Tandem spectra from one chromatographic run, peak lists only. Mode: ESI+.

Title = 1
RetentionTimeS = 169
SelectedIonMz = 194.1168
[100.965,8]
[130.960,10]
[131.001,10]
[131.973,9]
[133.065,13]
[135.044,12]
[152.952,9]
[153.978,22]
[157.994,9]
[158.997,9]
[171.991,11]
[173.050,9]
[177.010,21]
[194.115,100]

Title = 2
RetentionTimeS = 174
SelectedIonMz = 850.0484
[110.084,5]
[236.959,4]
[245.938,7]
[246.920,5]
[635.983,4]
[655.995,6]
[675.978,11]
[676.980,6]
[807.999,100]
[808.166,4]
[808.995,7]
[809.032,7]
[810.018,4]
[850.043,23]

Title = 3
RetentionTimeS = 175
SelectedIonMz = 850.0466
[227.923,5]
[348.976,5]
[498.373,5]
[509.784,5]
[541.754,5]
[563.996,6]
[655.972,10]
[675.996,7]
[735.352,6]
[807.879,6]
[808.002,100]
[809.003,32]
[810.031,6]
[850.050,40]

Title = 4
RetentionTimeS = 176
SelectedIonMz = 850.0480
[247.910,5]
[254.965,4]
[342.889,6]
[446.784,5]
[481.966,5]
[501.859,4]
[525.135,5]
[645.124,6]
[662.324,7]
[671.570,8]
[675.986,5]
[807.994,100]
[808.987,24]
[850.044,39]

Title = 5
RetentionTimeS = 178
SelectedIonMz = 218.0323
[98.974,100]
[116.985,15]
[132.957,8]
[140.993,12]
[158.009,6]
[158.994,50]
[159.999,7]
[174.989,20]
[175.981,8]
[177.006,83]
[182.965,6]
[185.108,9]
[193.991,10]
[195.016,45]

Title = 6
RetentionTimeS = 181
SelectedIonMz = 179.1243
[98.974,14]
[116.978,49]
[119.047,100]
[129.958,22]
[139.026,30]
[139.961,17]
[151.093,15]
[159.006,18]
[159.945,12]
[159.971,14]
[179.123,55]

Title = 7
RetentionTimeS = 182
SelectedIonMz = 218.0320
[98.975,100]
[116.985,33]
[131.974,8]
[132.955,9]
[156.972,8]
[158.013,16]
[158.993,26]
[173.982,23]
[176.017,8]
[176.928,10]
[177.005,57]
[179.032,11]
[195.019,36]
[198.998,15]

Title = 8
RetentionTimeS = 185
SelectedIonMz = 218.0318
[93.058,9]
[98.973,42]
[116.985,14]
[117.013,8]
[133.958,12]
[134.998,14]
[158.012,14]
[158.976,16]
[158.997,18]
[174.981,13]
[177.005,100]
[185.032,9]
[194.943,9]
[195.016,32]

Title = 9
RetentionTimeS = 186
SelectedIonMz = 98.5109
[77.997,18]
[87.004,100]
[88.004,15]
[96.010,11]

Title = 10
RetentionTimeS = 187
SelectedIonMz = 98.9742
[82.994,5]
[87.004,20]
[98.974,100]

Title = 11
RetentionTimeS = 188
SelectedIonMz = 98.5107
[77.006,40]
[77.999,58]
[87.001,100]

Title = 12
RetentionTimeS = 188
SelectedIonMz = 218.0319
[79.004,33]
[98.971,55]
[116.984,69]
[129.028,22]
[134.999,33]
[158.081,25]
[158.998,23]
[162.079,31]
[176.956,20]
[177.007,64]
[193.972,25]
[195.019,100]
[195.116,26]
[211.999,31]

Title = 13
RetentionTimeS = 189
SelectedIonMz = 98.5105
[77.997,31]
[86.003,23]
[87.002,100]
[88.002,35]
[95.989,29]

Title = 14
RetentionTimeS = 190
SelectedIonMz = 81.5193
[76.512,10]
[76.602,4]
[79.017,100]

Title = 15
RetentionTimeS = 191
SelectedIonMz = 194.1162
[109.987,5]
[115.968,5]
[131.071,8]
[135.000,5]
[135.044,18]
[147.023,4]
[152.934,6]
[153.980,7]
[154.984,4]
[155.054,9]
[155.975,5]
[171.990,20]
[173.992,5]
[194.115,100]

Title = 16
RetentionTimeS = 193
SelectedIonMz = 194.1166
[87.041,6]
[91.056,5]
[98.978,9]
[99.983,8]
[132.951,6]
[135.044,51]
[142.949,10]
[148.971,9]
[153.977,14]
[170.941,6]
[171.012,9]
[171.995,18]
[194.115,100]

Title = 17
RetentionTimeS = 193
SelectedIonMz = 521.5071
[161.033,14]
[184.899,19]
[227.156,11]
[248.015,22]
[287.113,15]
[320.893,12]
[329.047,12]
[442.482,28]
[480.980,12]
[498.483,38]
[498.997,18]
[507.502,100]
[507.995,25]
[508.515,36]

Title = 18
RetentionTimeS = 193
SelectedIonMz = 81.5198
[76.514,35]
[79.017,100]

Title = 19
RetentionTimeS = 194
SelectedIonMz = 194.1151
[130.961,6]
[131.980,4]
[135.042,14]
[136.091,9]
[139.075,7]
[140.175,8]
[140.959,4]
[153.975,21]
[169.961,5]
[170.989,5]
[171.991,11]
[172.990,5]
[175.094,4]
[194.115,100]

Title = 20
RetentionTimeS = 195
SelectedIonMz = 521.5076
[368.869,12]
[396.882,16]
[417.917,11]
[433.895,14]
[462.128,13]
[471.819,11]
[479.796,12]
[489.483,21]
[489.998,19]
[490.075,11]
[498.493,100]
[499.001,11]
[507.501,52]
[509.998,13]

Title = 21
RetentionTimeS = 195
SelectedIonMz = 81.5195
[76.514,13]
[79.017,100]
[79.517,28]

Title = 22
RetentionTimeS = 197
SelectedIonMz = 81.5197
[76.512,23]
[78.929,22]
[79.017,100]

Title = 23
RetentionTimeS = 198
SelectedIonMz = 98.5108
[77.999,32]
[87.002,76]
[95.006,41]
[96.008,100]

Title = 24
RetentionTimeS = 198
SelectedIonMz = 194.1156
[98.972,8]
[111.982,8]
[116.961,7]
[120.963,8]
[130.961,17]
[131.003,10]
[135.043,20]
[150.969,7]
[151.973,9]
[153.978,19]
[169.991,8]
[170.980,9]
[171.988,26]
[194.114,100]

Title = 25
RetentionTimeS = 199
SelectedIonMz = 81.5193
[76.516,24]
[76.637,5]
[79.017,100]

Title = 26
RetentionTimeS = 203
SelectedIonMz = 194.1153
[89.058,10]
[109.099,9]
[130.961,14]
[135.043,29]
[152.954,9]
[153.972,11]
[153.984,15]
[167.028,9]
[168.922,9]
[174.965,8]
[177.123,8]
[187.015,8]
[187.993,11]
[194.115,100]

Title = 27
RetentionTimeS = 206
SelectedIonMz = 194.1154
[98.973,11]
[109.988,9]
[132.088,9]
[135.042,14]
[135.084,15]
[148.971,9]
[152.953,7]
[153.974,11]
[170.913,8]
[171.946,11]
[171.988,8]
[174.982,12]
[175.009,9]
[194.114,100]

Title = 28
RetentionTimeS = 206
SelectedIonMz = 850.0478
[175.991,6]
[178.124,5]
[356.924,5]
[419.988,6]
[513.011,5]
[515.876,7]
[548.362,6]
[675.961,8]
[676.013,7]
[736.802,6]
[807.901,9]
[808.004,100]
[808.994,12]
[850.059,40]

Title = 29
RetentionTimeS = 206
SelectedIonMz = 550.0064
[86.098,16]
[113.966,27]
[115.959,27]
[133.970,37]
[247.930,16]
[329.987,16]
[517.984,19]
[526.000,24]
[526.941,18]
[526.991,100]
[527.493,52]
[531.512,30]
[538.508,30]
[540.510,38]

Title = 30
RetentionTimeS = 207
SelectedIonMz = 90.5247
[77.999,46]
[79.018,48]
[82.997,10]
[86.016,10]
[87.003,100]
[87.088,6]
[88.020,6]
[88.998,6]

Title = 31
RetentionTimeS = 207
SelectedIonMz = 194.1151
[107.047,9]
[126.967,7]
[132.967,9]
[135.041,38]
[136.039,10]
[140.957,10]
[150.970,9]
[153.977,11]
[165.096,7]
[170.959,7]
[177.010,15]
[192.013,7]
[192.041,10]
[194.118,100]

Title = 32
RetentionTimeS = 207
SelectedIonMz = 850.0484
[185.952,4]
[299.895,5]
[448.078,4]
[480.016,5]
[656.587,6]
[675.973,8]
[682.992,5]
[694.011,5]
[762.778,6]
[800.694,5]
[807.810,5]
[808.001,100]
[809.011,19]
[850.045,28]

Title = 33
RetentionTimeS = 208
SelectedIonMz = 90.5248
[75.005,4]
[77.998,12]
[79.016,15]
[87.002,100]
[87.028,9]
[88.004,18]
[88.021,36]

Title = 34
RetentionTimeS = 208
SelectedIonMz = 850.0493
[256.959,6]
[319.947,8]
[359.938,6]
[394.204,6]
[543.967,8]
[590.069,6]
[605.847,8]
[651.922,7]
[655.971,9]
[676.984,10]
[689.201,7]
[808.000,100]
[809.003,20]
[850.046,45]

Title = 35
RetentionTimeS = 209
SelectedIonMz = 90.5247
[77.998,16]
[79.995,7]
[82.994,11]
[87.002,100]
[88.022,8]

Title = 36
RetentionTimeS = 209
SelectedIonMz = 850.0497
[299.054,4]
[319.925,4]
[334.927,4]
[453.146,5]
[543.960,4]
[556.778,4]
[602.861,7]
[675.973,13]
[808.001,100]
[808.928,5]
[808.985,16]
[810.002,6]
[813.132,4]
[850.045,25]

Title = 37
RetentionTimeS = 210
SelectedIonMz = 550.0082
[115.958,20]
[258.144,15]
[259.934,16]
[345.399,14]
[398.887,15]
[449.538,16]
[498.195,20]
[525.995,20]
[526.489,19]
[526.988,100]
[527.493,33]
[531.503,37]
[538.506,19]
[542.519,18]

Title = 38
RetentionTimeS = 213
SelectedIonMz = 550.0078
[115.958,25]
[311.957,16]
[386.354,15]
[419.321,14]
[451.480,19]
[453.459,17]
[470.990,19]
[511.490,18]
[525.988,19]
[526.928,19]
[526.998,100]
[527.498,24]
[527.996,23]
[531.502,37]

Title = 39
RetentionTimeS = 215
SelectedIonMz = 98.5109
[77.997,35]
[80.039,75]
[87.004,100]
[88.001,58]

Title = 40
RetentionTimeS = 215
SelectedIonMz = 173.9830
[131.929,100]
[132.956,85]
[142.951,53]
[149.939,51]
[149.960,27]
[150.010,61]
[150.943,27]
[150.966,85]
[152.977,25]
[155.970,51]
[156.975,46]
[169.944,42]
[171.114,30]
[172.110,28]

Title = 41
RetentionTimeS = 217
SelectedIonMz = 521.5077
[86.063,7]
[192.875,5]
[395.481,5]
[397.102,6]
[402.872,6]
[404.986,6]
[405.007,5]
[451.464,6]
[489.482,7]
[498.490,100]
[499.487,10]
[500.922,7]
[507.497,38]
[510.498,7]

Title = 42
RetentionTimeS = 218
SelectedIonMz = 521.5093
[249.005,15]
[325.915,12]
[431.130,13]
[489.482,15]
[498.389,13]
[498.496,100]
[498.998,17]
[499.470,18]
[500.992,17]
[507.495,71]
[507.997,17]
[509.449,14]
[509.998,18]
[516.504,15]

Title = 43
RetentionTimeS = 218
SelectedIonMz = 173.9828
[90.901,59]
[102.969,41]
[103.001,45]
[128.982,39]
[131.087,39]
[131.935,89]
[131.971,41]
[131.997,46]
[132.956,100]
[133.980,37]
[140.996,35]
[142.954,38]
[151.969,42]
[155.972,39]

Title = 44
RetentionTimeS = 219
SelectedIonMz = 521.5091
[268.914,8]
[305.090,7]
[374.255,7]
[436.912,7]
[453.189,7]
[481.021,7]
[498.493,100]
[498.990,11]
[499.511,9]
[500.511,7]
[504.019,7]
[507.487,41]
[510.003,8]
[510.509,8]

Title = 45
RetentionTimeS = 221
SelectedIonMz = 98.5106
[77.996,27]
[81.957,15]
[87.002,100]
[96.008,47]

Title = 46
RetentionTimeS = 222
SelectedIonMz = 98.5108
[82.996,13]
[87.004,43]
[89.505,6]
[93.852,7]
[98.510,100]

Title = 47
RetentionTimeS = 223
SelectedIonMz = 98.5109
[77.995,45]
[78.997,24]
[86.005,32]
[87.003,100]
[88.007,37]
[90.948,29]
[96.007,57]

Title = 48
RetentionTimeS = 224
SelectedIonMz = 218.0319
[98.975,90]
[116.987,65]
[136.916,37]
[148.970,47]
[158.996,81]
[163.018,33]
[173.986,44]
[176.021,63]
[177.011,100]
[186.106,46]
[187.066,46]
[194.945,39]
[195.027,40]
[198.921,42]

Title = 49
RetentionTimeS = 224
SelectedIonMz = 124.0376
[80.047,3]
[82.010,3]
[83.060,3]
[84.958,2]
[104.926,2]
[105.971,3]
[109.940,3]
[113.960,6]
[116.974,3]
[117.945,2]
[124.037,100]

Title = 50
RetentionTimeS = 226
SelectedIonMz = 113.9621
[90.945,9]
[102.002,13]
[103.040,15]
[113.961,100]

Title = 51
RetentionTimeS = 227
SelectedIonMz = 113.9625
[100.945,14]
[102.015,11]
[103.024,8]
[113.963,100]

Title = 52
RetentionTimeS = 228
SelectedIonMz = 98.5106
[82.995,30]
[87.003,100]
[96.011,25]
[97.006,33]

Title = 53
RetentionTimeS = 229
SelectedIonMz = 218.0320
[98.972,100]
[116.967,22]
[116.988,33]
[123.078,24]
[131.957,22]
[134.995,24]
[140.000,34]
[150.022,30]
[176.985,29]
[177.003,51]
[177.028,44]
[192.969,22]
[195.012,36]
[200.025,47]

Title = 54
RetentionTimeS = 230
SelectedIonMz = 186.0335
[98.974,63]
[101.020,16]
[116.986,19]
[128.982,15]
[140.001,41]
[143.991,17]
[145.002,35]
[147.086,19]
[157.993,17]
[158.017,16]
[163.015,100]
[164.025,21]
[180.997,28]
[181.024,24]

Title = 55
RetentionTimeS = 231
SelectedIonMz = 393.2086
[114.132,9]
[197.972,9]
[202.936,9]
[218.075,10]
[306.014,15]
[306.866,10]
[309.147,10]
[328.006,8]
[328.132,9]
[335.160,8]
[345.815,8]
[353.102,8]
[374.200,8]
[393.206,100]

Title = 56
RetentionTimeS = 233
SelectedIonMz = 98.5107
[87.002,100]
[95.031,34]

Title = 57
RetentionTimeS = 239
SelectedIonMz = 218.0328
[98.977,28]
[131.004,27]
[132.944,28]
[134.996,24]
[140.001,48]
[141.001,25]
[157.998,23]
[158.994,100]
[177.003,39]
[189.083,26]
[191.006,24]
[194.981,36]
[195.025,55]
[204.050,33]

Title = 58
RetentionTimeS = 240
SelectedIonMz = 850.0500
[333.885,5]
[391.199,6]
[403.138,4]
[431.185,5]
[583.963,7]
[675.972,10]
[733.689,5]
[741.178,5]
[751.729,4]
[806.334,5]
[808.000,100]
[808.995,21]
[810.017,4]
[850.049,25]

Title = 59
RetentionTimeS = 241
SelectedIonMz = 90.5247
[77.999,15]
[87.002,100]
[87.503,16]
[88.022,22]

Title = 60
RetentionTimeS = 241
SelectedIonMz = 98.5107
[77.000,22]
[77.994,46]
[82.997,35]
[87.003,100]
[90.947,33]

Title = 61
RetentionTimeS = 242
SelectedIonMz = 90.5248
[77.998,11]
[79.016,32]
[82.015,11]
[82.994,24]
[87.003,100]
[88.006,8]
[88.022,19]

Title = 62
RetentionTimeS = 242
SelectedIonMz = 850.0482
[227.004,6]
[245.942,11]
[319.930,7]
[370.973,6]
[446.129,6]
[635.975,5]
[675.960,8]
[676.010,6]
[710.320,7]
[758.947,6]
[781.050,6]
[807.997,100]
[809.007,17]
[850.047,36]

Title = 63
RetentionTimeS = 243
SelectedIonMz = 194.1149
[89.060,8]
[121.094,7]
[135.043,21]
[151.983,7]
[152.099,7]
[153.067,8]
[159.023,9]
[170.940,7]
[171.965,7]
[175.014,7]
[177.107,10]
[180.991,9]
[183.042,8]
[194.113,100]

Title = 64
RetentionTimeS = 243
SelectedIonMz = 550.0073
[115.957,25]
[133.969,13]
[222.145,12]
[385.066,11]
[407.883,12]
[448.517,12]
[484.197,15]
[515.820,11]
[526.505,34]
[526.995,100]
[527.492,13]
[527.993,13]
[531.502,27]
[531.998,17]

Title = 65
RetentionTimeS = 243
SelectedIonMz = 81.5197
[76.514,8]
[77.516,9]
[79.018,100]

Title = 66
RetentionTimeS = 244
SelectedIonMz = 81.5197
[74.974,7]
[79.017,100]
[79.448,3]

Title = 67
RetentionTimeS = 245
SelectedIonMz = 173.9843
[83.975,59]
[100.992,50]
[126.032,57]
[129.988,43]
[131.932,73]
[131.999,79]
[132.952,66]
[133.930,66]
[149.942,100]
[150.967,43]
[155.973,96]
[162.051,50]
[167.975,46]
[173.981,95]

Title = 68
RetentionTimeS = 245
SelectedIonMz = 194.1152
[130.046,4]
[131.000,8]
[133.947,6]
[135.043,43]
[170.952,8]
[179.989,11]
[188.996,11]
[194.116,100]

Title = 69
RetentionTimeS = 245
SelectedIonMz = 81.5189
[76.512,16]
[79.017,100]

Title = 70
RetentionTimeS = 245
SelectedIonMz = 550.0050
[133.969,15]
[149.007,16]
[175.088,14]
[350.966,14]
[414.813,14]
[519.493,16]
[526.497,23]
[526.990,100]
[527.982,33]
[531.503,37]
[532.000,18]
[536.988,14]
[540.508,13]
[547.928,14]

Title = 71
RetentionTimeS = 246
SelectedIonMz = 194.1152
[93.068,6]
[98.972,12]
[135.042,44]
[137.109,20]
[147.115,13]
[151.143,10]
[153.978,6]
[167.980,7]
[170.982,11]
[171.993,13]
[175.098,10]
[176.993,6]
[194.117,100]

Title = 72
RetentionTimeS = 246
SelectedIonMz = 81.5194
[76.512,12]
[79.018,100]

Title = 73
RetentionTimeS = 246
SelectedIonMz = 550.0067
[115.958,14]
[133.969,7]
[243.063,7]
[344.931,7]
[409.460,8]
[431.940,9]
[526.503,8]
[526.991,100]
[527.500,23]
[528.020,8]
[528.995,15]
[531.499,19]
[532.023,7]
[537.490,7]

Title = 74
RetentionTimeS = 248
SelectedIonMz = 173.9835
[114.054,29]
[120.907,29]
[130.960,31]
[131.927,78]
[132.001,62]
[132.958,71]
[133.926,44]
[149.955,38]
[150.969,57]
[151.936,49]
[153.015,30]
[155.973,100]
[162.054,38]
[167.971,36]

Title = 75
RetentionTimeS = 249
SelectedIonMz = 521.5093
[192.968,7]
[201.069,6]
[228.911,10]
[295.087,10]
[366.008,6]
[395.482,11]
[409.441,7]
[442.494,9]
[449.851,7]
[498.491,100]
[507.497,35]
[508.009,8]
[516.998,6]
[518.978,10]

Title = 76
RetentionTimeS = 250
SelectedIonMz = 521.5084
[196.927,8]
[256.962,11]
[320.958,8]
[380.051,8]
[386.459,8]
[433.940,7]
[435.911,8]
[459.319,8]
[470.152,8]
[498.491,100]
[505.111,8]
[507.499,45]
[508.010,12]
[519.002,12]

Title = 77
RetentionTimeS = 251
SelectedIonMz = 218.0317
[98.982,21]
[118.089,20]
[143.068,19]
[155.975,34]
[159.004,39]
[172.019,21]
[176.016,19]
[177.005,100]
[183.097,23]
[194.990,31]
[195.016,53]
[198.958,23]
[200.934,21]
[212.026,19]

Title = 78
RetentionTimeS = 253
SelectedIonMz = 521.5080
[136.064,12]
[170.971,12]
[334.757,12]
[336.868,11]
[387.735,12]
[395.478,31]
[451.485,13]
[480.491,21]
[480.996,14]
[498.490,93]
[498.989,18]
[507.498,100]
[507.998,12]
[510.001,13]

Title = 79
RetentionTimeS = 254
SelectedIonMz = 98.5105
[87.003,100]
[88.007,14]
[94.010,20]
[96.009,28]

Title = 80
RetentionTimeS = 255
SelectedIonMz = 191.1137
[130.081,15]
[132.964,10]
[138.961,9]
[144.081,15]
[146.017,11]
[146.972,8]
[149.005,20]
[149.940,12]
[150.040,10]
[151.004,10]
[164.019,10]
[164.104,39]
[167.963,14]
[191.117,100]

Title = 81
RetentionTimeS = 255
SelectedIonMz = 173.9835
[119.047,38]
[121.007,34]
[131.931,100]
[132.004,74]
[132.956,59]
[133.006,17]
[138.034,24]
[142.951,73]
[149.933,50]
[154.986,13]
[155.974,29]
[167.951,21]
[170.967,21]

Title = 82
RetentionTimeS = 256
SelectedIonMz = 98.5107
[77.001,37]
[77.999,38]
[81.960,35]
[87.003,100]
[96.008,26]

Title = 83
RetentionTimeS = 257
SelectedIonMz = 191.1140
[114.950,16]
[143.051,13]
[145.102,11]
[149.009,12]
[150.934,17]
[154.070,12]
[158.067,11]
[164.047,15]
[164.106,18]
[166.977,13]
[167.964,11]
[185.987,15]
[188.049,18]
[191.111,100]

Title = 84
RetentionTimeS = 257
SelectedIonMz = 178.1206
[98.976,7]
[105.068,8]
[115.048,9]
[118.073,9]
[119.046,10]
[131.081,6]
[134.992,7]
[144.985,6]
[148.061,8]
[156.983,7]
[159.943,6]
[161.095,6]
[167.064,8]
[178.121,100]

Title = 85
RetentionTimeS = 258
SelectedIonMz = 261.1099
[98.974,13]
[116.985,20]
[139.993,10]
[160.998,9]
[176.999,20]
[178.005,9]
[195.015,21]
[218.030,16]
[218.941,13]
[219.093,16]
[231.050,11]
[243.110,11]
[244.960,9]
[261.110,100]

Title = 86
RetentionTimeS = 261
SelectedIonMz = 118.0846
[76.925,7]
[98.973,12]
[99.948,4]
[106.992,7]
[118.084,100]

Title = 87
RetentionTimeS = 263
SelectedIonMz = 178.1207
[81.070,11]
[83.086,12]
[98.975,13]
[114.952,21]
[117.068,12]
[118.916,11]
[119.048,23]
[131.081,13]
[136.075,16]
[158.977,17]
[164.038,15]
[167.060,13]
[175.035,13]
[178.123,100]

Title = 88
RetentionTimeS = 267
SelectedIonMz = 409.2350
[86.092,22]
[156.982,10]
[176.891,11]
[181.986,11]
[217.130,10]
[226.958,10]
[245.123,14]
[254.003,10]
[274.953,10]
[322.180,13]
[342.136,14]
[366.997,10]
[396.367,12]
[409.237,100]

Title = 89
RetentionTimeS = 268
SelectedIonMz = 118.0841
[76.932,4]
[85.942,13]
[87.966,7]
[94.943,5]
[98.973,7]
[115.054,5]
[118.082,100]

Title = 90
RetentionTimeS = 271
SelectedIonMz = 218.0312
[98.971,50]
[136.919,48]
[139.997,43]
[141.075,43]
[151.085,50]
[158.011,100]
[158.988,56]
[168.994,57]
[173.110,46]
[179.011,43]
[191.964,48]
[194.979,50]
[215.056,76]
[218.030,48]

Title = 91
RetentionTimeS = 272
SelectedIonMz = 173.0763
[84.957,24]
[117.067,12]
[120.024,14]
[121.005,10]
[130.997,14]
[131.930,24]
[132.007,12]
[132.957,11]
[142.952,15]
[144.055,13]
[149.938,37]
[150.009,10]
[153.070,19]
[173.076,100]

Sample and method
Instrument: maXis
Run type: blank
Study: CalTech murine model autism study
MassIVE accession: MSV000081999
